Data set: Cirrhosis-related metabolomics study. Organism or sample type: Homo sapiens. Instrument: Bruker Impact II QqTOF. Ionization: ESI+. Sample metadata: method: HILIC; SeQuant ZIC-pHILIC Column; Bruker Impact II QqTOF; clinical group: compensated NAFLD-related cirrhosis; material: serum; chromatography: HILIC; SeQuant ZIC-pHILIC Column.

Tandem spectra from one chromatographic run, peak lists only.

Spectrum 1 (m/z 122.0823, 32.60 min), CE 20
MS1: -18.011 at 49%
strong (>30%): 122.0973

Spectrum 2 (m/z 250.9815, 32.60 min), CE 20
strong (>30%): 196.9670 223.9765 241.9873

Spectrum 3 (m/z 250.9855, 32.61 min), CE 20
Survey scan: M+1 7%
strong (>30%): 196.9658 223.9765 241.9873 250.9885

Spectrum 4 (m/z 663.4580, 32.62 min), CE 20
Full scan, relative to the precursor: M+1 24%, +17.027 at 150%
strong (>30%): 663.4570

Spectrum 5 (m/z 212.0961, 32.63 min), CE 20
strong (>30%): 89.0599 212.0968

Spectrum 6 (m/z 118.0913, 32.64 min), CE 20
strong (>30%): 72.0811

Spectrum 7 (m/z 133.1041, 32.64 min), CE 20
strong (>30%): 86.0968

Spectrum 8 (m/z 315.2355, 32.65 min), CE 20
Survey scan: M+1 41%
strong (>30%): 91.0543

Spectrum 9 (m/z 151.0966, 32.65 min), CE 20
strong (>30%): 150.0924

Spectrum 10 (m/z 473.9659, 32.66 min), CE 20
strong (>30%): 464.9593

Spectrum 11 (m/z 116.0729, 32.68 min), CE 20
strong (>30%): 72.0810
medium (5-30%): 70.0651

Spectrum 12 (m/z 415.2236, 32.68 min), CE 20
strong (>30%): 119.0858

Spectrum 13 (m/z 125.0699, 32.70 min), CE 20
strong (>30%): 84.0446 125.0722

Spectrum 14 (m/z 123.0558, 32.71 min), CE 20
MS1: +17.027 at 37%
strong (>30%): 122.0970

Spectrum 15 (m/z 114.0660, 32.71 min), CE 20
strong (>30%): 70.0656 114.0665

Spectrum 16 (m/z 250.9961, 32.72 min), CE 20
strong (>30%): 196.9671 223.9775 241.9873

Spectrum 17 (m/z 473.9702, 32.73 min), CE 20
strong (>30%): 473.9607

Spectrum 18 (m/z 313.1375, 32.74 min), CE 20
strong (>30%): 91.0542 149.0241
medium (5-30%): 93.0701 311.2002

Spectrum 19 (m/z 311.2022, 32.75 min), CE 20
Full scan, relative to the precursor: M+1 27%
strong (>30%): 91.0544 149.0254 311.2009

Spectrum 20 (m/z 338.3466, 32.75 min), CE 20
strong (>30%): 90.0551 338.3423

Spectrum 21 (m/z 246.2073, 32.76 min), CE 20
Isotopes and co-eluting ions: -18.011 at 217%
strong (>30%): 246.2081

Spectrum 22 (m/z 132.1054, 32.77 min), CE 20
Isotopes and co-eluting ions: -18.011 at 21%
strong (>30%): 86.0965
medium (5-30%): 89.0715

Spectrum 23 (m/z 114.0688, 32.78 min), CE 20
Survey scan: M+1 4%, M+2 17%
strong (>30%): 70.0649 114.0672

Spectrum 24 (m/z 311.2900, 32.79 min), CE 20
strong (>30%): 91.0549
medium (5-30%): 149.0252

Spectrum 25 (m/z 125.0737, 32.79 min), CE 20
strong (>30%): 125.0721

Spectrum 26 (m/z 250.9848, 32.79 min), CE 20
strong (>30%): 196.9669 223.9769 241.9872 250.9881

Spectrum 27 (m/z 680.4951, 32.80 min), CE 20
strong (>30%): 663.4547 664.4573
medium (5-30%): 607.3923 608.3948 665.4641

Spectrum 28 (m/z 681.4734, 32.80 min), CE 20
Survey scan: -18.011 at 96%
strong (>30%): 663.4572 664.4568
medium (5-30%): 607.3929 608.3925 665.4627

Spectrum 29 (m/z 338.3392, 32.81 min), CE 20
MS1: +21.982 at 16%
strong (>30%): 90.0556 338.3419

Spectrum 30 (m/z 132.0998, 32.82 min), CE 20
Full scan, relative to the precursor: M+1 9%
strong (>30%): 86.0964
